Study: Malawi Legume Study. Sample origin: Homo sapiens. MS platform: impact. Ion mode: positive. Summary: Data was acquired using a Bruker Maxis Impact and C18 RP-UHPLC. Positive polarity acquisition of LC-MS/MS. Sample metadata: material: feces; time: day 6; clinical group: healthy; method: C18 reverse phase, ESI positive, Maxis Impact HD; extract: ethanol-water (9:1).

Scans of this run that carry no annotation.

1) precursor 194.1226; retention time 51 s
84.964:5853 107.050:6828 135.045:5613 158.055:4877 159.027:5853 191.005:10000 192.139:8049

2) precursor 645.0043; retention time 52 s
101.986:9191 232.992:7839 262.969:6488 266.960:7839 322.014:7839 322.911:6756 325.114:7565 366.968:6488 400.102:9726 450.952:6756 461.956:8375 507.466:7565 511.771:7565 519.958:6214 519.988:10000 534.103:6488 573.713:9191 622.035:8375

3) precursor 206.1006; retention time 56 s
115.059:218 118.065:1003 119.069:229 132.080:387 142.066:380 143.070:468 144.080:1465 146.060:3774 159.090:1000 170.059:583 188.069:10000 189.073:1206 206.099:214

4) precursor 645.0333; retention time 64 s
74.989:4032 220.032:5321 239.821:4353 251.928:4353 359.988:4837 415.324:6127 458.802:4032 468.501:4837 484.157:4837 495.433:4353 506.969:6127 528.958:5163 541.208:4353 555.437:4353 594.445:4032 607.920:4192 613.225:7421 645.025:10000

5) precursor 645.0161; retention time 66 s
168.071:4903 218.010:5294 222.092:5488 309.969:4706 360.309:10000 392.893:6668 441.984:5488 442.952:5687 461.953:6076 497.396:6076 509.200:7844 531.061:4903 559.915:6076 567.911:4903 587.083:4903 605.884:4903 618.785:7844 622.029:5294

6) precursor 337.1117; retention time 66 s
77.062:5672 120.082:7025 123.986:6483 125.026:5945 127.037:6483 130.065:9726 137.077:6483 154.942:7025 181.160:7025 201.113:6214 202.074:6483 272.966:5672 282.025:6483 290.197:7025 296.128:9458 317.192:10000 331.214:8916 334.996:7836

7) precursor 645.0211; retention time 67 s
185.004:2453 297.998:2265 373.267:2831 386.909:3962 430.891:2453 483.343:3019 503.893:2453 538.957:2735 544.078:3303 551.279:2641 564.906:2265 579.017:2831 583.913:3113 587.087:2641 605.447:2453 622.022:2547 624.893:2359 645.017:10000

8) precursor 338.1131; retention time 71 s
131.003:2687 173.054:3009 202.043:2473 204.030:2258 212.967:2258 241.100:3334 279.963:3656 281.149:3334 297.937:3547 312.084:2473 312.899:2258 319.156:2258 320.897:4085 321.209:4730 322.006:2581 327.402:2258 331.222:10000 332.926:2258

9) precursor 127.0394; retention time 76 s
84.961:10000 86.958:492 102.970:1831 109.036:847 127.037:7598

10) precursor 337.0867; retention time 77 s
136.067:3940 162.066:3485 168.954:3787 168.990:4093 178.074:3485 182.935:3485 209.035:3787 231.083:5455 246.093:5153 253.817:3787 267.065:6671 269.948:4850 279.128:6820 289.911:3485 313.993:4850 321.143:4395 331.211:10000 332.214:3787

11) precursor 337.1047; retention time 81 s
120.082:900 138.029:491 158.974:532 189.021:552 212.008:470 239.090:593 245.064:429 252.013:511 274.107:573 275.135:388 285.986:511 314.228:409 316.879:470 332.218:552 332.917:1227 335.073:470 335.182:573 337.104:10000

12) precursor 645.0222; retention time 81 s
309.302:5000 335.190:6740 338.887:6304 342.203:5000 386.905:5218 412.845:7392 417.847:5436 436.946:5436 477.926:7177 502.886:5873 508.952:5000 533.666:5873 552.046:5652 553.190:4130 576.766:10000 598.040:6304 604.152:6304 607.051:4348

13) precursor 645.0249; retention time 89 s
210.052:5117 222.104:5352 272.943:4885 333.919:5817 378.063:6047 418.178:5352 457.026:5582 472.044:6047 477.264:10000 483.999:6282 488.896:5352 514.806:6512 525.489:6512 541.562:5582 557.427:6747 577.266:6747 612.950:5582 619.001:5117

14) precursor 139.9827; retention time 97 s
74.954:5000 80.947:3431 81.073:2287 96.082:2287 107.031:4573 110.012:4573 116.971:4429 121.058:2715 126.974:6573 139.984:10000

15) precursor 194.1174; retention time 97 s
109.101:538 130.966:565 135.042:3467 135.116:457 137.970:430 154.944:699 166.960:995 166.986:565 170.977:1075 172.972:726 176.035:1022 183.041:887 194.115:10000

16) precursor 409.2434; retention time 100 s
126.057:1337 151.124:357 167.126:518 195.110:553 215.136:5635 216.115:334 216.142:898 217.132:323 224.103:334 280.003:334 292.082:380 302.067:334 312.188:3606 313.195:680 327.958:357 339.214:1083 359.246:357 409.244:10000

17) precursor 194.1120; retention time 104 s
74.935:525 84.960:787 117.002:656 123.004:820 135.044:5312 149.015:623 149.940:754 152.980:525 154.939:853 161.022:787 170.042:2131 194.112:10000

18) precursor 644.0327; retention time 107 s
168.066:7999 339.117:7252 358.956:7001 380.211:7498 381.963:8250 407.426:9002 408.395:7748 408.941:7748 431.066:7999 468.812:7001 469.542:7252 488.855:7999 538.695:7748 562.037:7999 566.266:7999 582.022:7999 602.026:10000 633.257:7252

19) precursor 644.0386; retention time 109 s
267.922:5816 287.091:5583 331.022:6277 342.853:7675 349.401:7908 358.261:5583 364.146:6743 366.844:5350 455.206:6049 464.214:6510 505.287:7442 507.215:6049 510.918:8835 518.369:6976 542.920:8374 565.513:6743 583.568:7675 640.996:10000

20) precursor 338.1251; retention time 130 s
110.076:10000 176.068:7956 181.006:7044 182.033:6589 184.078:7500 186.997:5000 205.053:4772 218.956:7044 223.026:5683 242.940:5683 245.928:9317 253.064:5453 271.095:5683 274.016:5228 313.217:7500 319.096:6589 319.259:5906 325.022:6589

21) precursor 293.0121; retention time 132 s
108.045:728 138.133:918 155.983:886 171.881:791 171.976:759 178.965:728 188.053:633 217.967:665 220.058:759 228.096:1140 236.109:696 241.043:696 242.037:696 255.004:759 268.102:1202 272.924:823 283.180:1298 293.011:10000

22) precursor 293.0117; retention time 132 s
84.083:822 160.987:510 165.053:935 166.092:878 182.957:595 183.119:595 201.005:680 206.061:680 218.153:991 219.025:680 239.028:538 248.960:595 273.118:567 293.011:10000

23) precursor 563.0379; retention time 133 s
156.013:657 216.858:454 246.948:485 271.032:1002 279.023:469 292.190:548 292.934:516 293.011:10000 294.014:2661 295.015:1033 311.047:516 323.045:563 363.008:626 385.172:501 409.096:469 423.993:501 491.951:469 532.626:641

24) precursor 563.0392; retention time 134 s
126.054:324 156.009:384 186.072:238 271.025:575 293.012:10000 294.011:1766 294.982:284 295.008:1065 311.027:893 363.006:265 372.988:231 410.260:291 422.983:271 471.136:231 487.009:258 505.057:291 511.044:245 512.062:251

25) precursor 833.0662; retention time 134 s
156.007:1003 169.073:693 204.095:675 208.212:620 273.025:693 293.012:10000 294.013:1022 311.024:767 334.036:839 363.895:620 466.071:638 527.488:1058 532.370:638 536.629:638 563.032:1295 564.044:638 622.013:839 746.888:1132

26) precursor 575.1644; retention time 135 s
241.976:959 293.014:10000 295.011:1207 305.139:3157 308.991:959 316.956:1270 332.043:1177 334.048:867 386.016:1022 418.410:929 423.428:929 428.670:1053 451.016:1053 453.080:959 481.666:959 537.965:1053 564.190:867 572.117:1641

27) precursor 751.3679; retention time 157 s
126.057:1072 138.056:7036 168.065:5308 171.115:911 186.074:804 199.104:1649 204.085:10000 205.095:1234 366.140:9907 367.147:2037 368.141:1488 426.249:1005 478.994:764 545.290:4436 546.296:1676 589.806:1313 670.341:818 751.375:1300

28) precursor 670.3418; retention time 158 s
126.055:1925 138.054:1660 139.056:349 144.067:479 168.065:1530 181.096:853 186.075:2751 187.068:359 199.075:276 204.085:10000 205.087:1098 227.184:302 312.187:349 366.142:323 426.238:323 545.299:1077 569.208:297 622.032:588

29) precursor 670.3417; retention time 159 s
84.045:480 126.055:1549 127.059:426 138.055:2378 144.066:1410 168.064:898 171.115:465 181.096:643 186.076:2571 204.085:10000 205.089:751 294.178:930 312.199:573 426.238:581 539.370:472 545.287:1240 546.303:457 622.026:782

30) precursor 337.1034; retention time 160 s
118.006:671 132.100:613 140.074:690 160.081:460 167.024:460 176.102:671 226.943:575 239.025:498 263.156:555 284.867:575 285.133:479 288.998:536 297.055:536 300.932:671 312.931:804 335.190:690 335.225:1016 337.103:10000

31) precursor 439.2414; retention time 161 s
112.115:870 116.069:1177 147.043:10000 148.046:997 177.112:1023 190.992:844 204.101:4961 221.127:946 275.177:2838 292.199:8872 293.204:3247 294.209:870 339.219:1406 357.236:895 366.114:997 383.131:870 421.213:972 439.238:3631

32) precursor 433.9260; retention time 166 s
86.098:811 98.062:828 119.051:1458 147.043:10000 156.072:596 157.080:546 202.093:612 204.101:5713 205.004:596 211.148:662 221.128:612 274.191:861 275.174:596 292.196:927 391.232:580 391.260:580 396.236:1307 421.205:612

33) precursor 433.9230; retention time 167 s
119.048:1589 147.044:10000 156.080:538 173.012:214 203.115:563 204.101:4854 211.142:239 218.114:349 221.128:513 274.201:399 275.173:1066 292.151:209 292.199:3457 324.078:224 396.239:319

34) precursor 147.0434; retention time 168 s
91.055:923 106.003:502 119.048:1887 120.050:623 124.019:1104 137.989:462 143.995:341 147.042:10000

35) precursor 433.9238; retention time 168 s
86.099:257 110.073:247 119.050:901 126.052:238 147.043:10000 156.081:317 203.117:277 204.101:4233 221.122:668 274.192:792 275.169:708 292.200:3174 377.732:287 396.227:559 421.205:208 431.239:272

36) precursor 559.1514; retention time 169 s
109.023:1467 160.151:1331 162.055:10000 163.065:1912 185.050:1092 208.056:4675 278.027:956 298.761:990 334.088:1501 342.760:1058 389.079:1092 415.979:1707 420.015:1058 444.805:1296 452.175:990 476.008:1126 497.039:2083 559.152:1024

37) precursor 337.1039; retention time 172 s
120.083:1090 126.092:566 129.048:566 130.047:545 176.110:503 218.011:566 221.079:545 223.104:776 250.945:503 264.069:692 271.099:545 283.106:671 290.080:650 311.034:629 314.216:797 331.148:545 331.212:776 337.105:10000

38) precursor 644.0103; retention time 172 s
150.005:1150 192.098:991 236.062:1630 251.154:1278 284.109:991 306.035:958 349.215:1981 359.164:895 477.853:895 487.432:895 495.914:1278 511.531:1086 529.859:895 553.154:895 557.741:1150 588.501:1054 635.666:1342 644.009:10000

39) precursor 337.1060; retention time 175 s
107.048:554 177.062:1209 183.006:781 188.968:554 191.919:630 211.002:579 216.937:579 252.997:856 261.029:529 262.108:831 277.151:605 282.007:605 285.128:605 291.816:655 313.213:756 331.206:806 335.148:529 337.105:10000

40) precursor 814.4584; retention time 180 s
179.104:1138 277.073:1759 299.240:1035 366.138:1276 450.896:1241 479.159:1138 509.719:1310 564.037:1689 568.747:1414 574.370:1552 586.837:1276 591.841:1207 631.109:1069 690.425:1241 754.438:2861 755.431:1345 812.334:1104 814.466:10000

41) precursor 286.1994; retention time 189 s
85.032:3169 98.101:836 110.070:836 120.081:951 137.056:750 203.020:807 219.019:807 220.108:807 226.981:1009 227.133:1499 230.996:750 231.110:807 242.007:836 258.989:750 279.917:720 280.958:778 281.997:807 286.197:10000

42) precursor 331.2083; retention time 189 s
149.055:2610 150.059:769 153.003:936 161.139:1271 179.895:1405 181.014:769 210.946:1070 226.075:1371 245.057:736 246.064:769 258.955:1104 280.016:736 284.995:870 289.059:803 314.686:1070 329.172:1305 329.199:2776 331.208:10000

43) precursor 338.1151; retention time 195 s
130.102:5751 147.078:5751 167.022:5751 201.006:5751 229.148:6750 257.138:9249 266.184:8002 267.168:10000 281.999:9499 285.057:6249 285.095:6249 296.119:8998 304.945:7001 313.210:6500 317.139:6500 320.234:6750 332.221:5999 332.932:5999

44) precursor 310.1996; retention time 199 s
85.030:2507 93.073:1178 99.084:752 157.017:1003 159.119:1178 167.107:2432 199.968:677 213.190:677 224.913:877 244.010:727 251.124:2656 252.128:1354 254.941:1103 265.002:777 265.250:1078 272.130:727 295.121:927 310.198:10000

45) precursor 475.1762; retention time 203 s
191.069:921 200.131:1184 213.130:921 216.099:1578 219.023:954 225.092:1448 237.044:1086 244.123:1415 271.972:954 282.024:1776 284.907:1118 299.138:10000 300.141:1611 324.998:1053 384.186:1053 450.024:1283 452.115:1053 475.170:4111

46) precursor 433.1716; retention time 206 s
101.952:1006 142.077:1100 161.023:944 173.957:1226 217.112:786 275.883:1038 279.841:786 304.086:1257 315.140:849 358.025:818 365.805:786 368.925:849 381.156:1226 415.109:881 423.338:786 430.482:1100 431.217:786 433.168:10000

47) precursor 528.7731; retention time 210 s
89.059:751 122.111:933 127.036:777 146.999:855 236.009:855 243.162:855 317.085:725 337.116:751 345.113:777 377.678:1114 403.191:933 446.088:803 457.701:1943 458.189:803 462.022:855 483.979:803 490.873:907 528.777:10000

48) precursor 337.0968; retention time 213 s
178.055:8427 184.086:7632 189.069:6581 206.937:7897 252.950:9478 286.924:6846 287.942:10000 297.946:6846 312.907:8949 313.204:10000 321.326:6055 325.007:7372 328.152:7897 328.657:5791 329.982:6581 332.062:7632 333.213:6316 335.184:6055

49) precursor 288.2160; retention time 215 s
85.033:1199 99.989:600 131.003:576 144.101:551 149.010:551 167.090:695 177.052:576 218.993:551 222.893:792 229.145:2158 230.987:623 232.064:671 248.719:1055 254.243:623 260.959:767 273.000:576 273.156:720 288.214:10000

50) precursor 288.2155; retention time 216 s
85.031:1351 134.926:1034 144.100:1113 145.103:437 149.068:537 172.066:795 181.013:437 189.003:437 205.025:517 205.158:656 224.909:437 228.195:477 229.135:557 258.877:576 265.031:537 273.974:497 276.929:497 288.213:10000

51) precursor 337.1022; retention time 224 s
85.030:1316 97.067:672 109.097:812 132.925:588 139.090:588 151.148:869 153.000:672 228.955:588 269.948:588 275.063:784 278.845:1121 280.941:616 294.215:840 295.156:980 318.981:784 320.076:588 324.952:756 337.101:10000

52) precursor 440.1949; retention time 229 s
117.021:1098 145.028:1792 176.958:954 177.053:10000 178.051:1619 220.249:1329 222.083:954 236.001:1041 289.960:983 297.804:983 326.094:1185 334.113:954 373.143:983 390.264:1156 398.427:1069 410.451:954 414.223:1329 422.164:1069

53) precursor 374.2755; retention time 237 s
145.103:1346 157.102:732 159.114:1230 161.130:1069 167.104:1083 173.132:1903 185.129:1010 199.146:746 211.142:849 213.162:1083 245.148:615 247.168:1098 337.250:1346 355.262:10000 356.264:4846 357.266:790 372.269:732 374.275:1830

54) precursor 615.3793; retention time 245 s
129.094:1085 146.814:1031 149.129:1243 159.119:1111 204.085:2142 213.165:1243 227.174:1085 349.283:1825 367.300:4497 385.311:10000 386.316:3123 403.317:5742 404.321:2856 421.326:1825 439.350:1349 561.342:2117 588.039:1058 597.362:1164

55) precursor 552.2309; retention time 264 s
161.131:1497 177.046:1259 215.164:1293 299.147:1497 371.081:1327 413.235:3877 429.785:1327 431.166:1428 431.245:2788 433.256:2041 434.243:1428 458.321:1531 493.192:3572 511.207:3877 513.212:1394 529.211:10000 530.213:4661 547.231:1769

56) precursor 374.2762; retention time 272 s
133.102:308 145.101:637 159.116:600 171.115:353 185.131:431 199.148:480 213.162:709 227.142:310 227.178:413 239.178:1047 245.152:806 254.201:666 273.182:482 337.252:578 355.262:10000 356.266:3149 357.269:395 374.277:1082

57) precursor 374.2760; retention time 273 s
145.101:224 159.116:309 199.147:277 213.162:314 227.178:208 239.177:251 245.152:843 254.202:219 273.183:225 319.242:284 337.252:698 355.262:10000 356.265:3113 357.269:368 374.276:921

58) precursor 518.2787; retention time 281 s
300.145:994 357.163:1022 364.250:1105 395.219:1575 401.343:1077 413.233:2734 414.236:3093 431.247:7046 449.255:6797 450.264:2321 467.183:1437 467.267:10000 467.347:1188 468.278:3149 485.289:1105 495.262:3259 496.273:1492 497.297:1022

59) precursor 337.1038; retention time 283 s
136.919:856 141.020:801 146.998:1160 149.021:690 153.034:718 173.124:912 198.905:801 231.955:884 272.083:994 275.221:1243 279.062:1077 295.049:967 295.080:718 304.979:690 309.931:663 311.872:663 331.054:994 337.102:10000

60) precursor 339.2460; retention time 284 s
193.070:994 220.170:828 255.118:762 255.903:828 265.146:861 266.831:894 268.009:1027 285.133:960 297.098:729 312.909:1225 318.053:861 323.209:828 328.020:795 332.216:729 333.218:1423 335.001:795 337.102:10000 339.250:6489
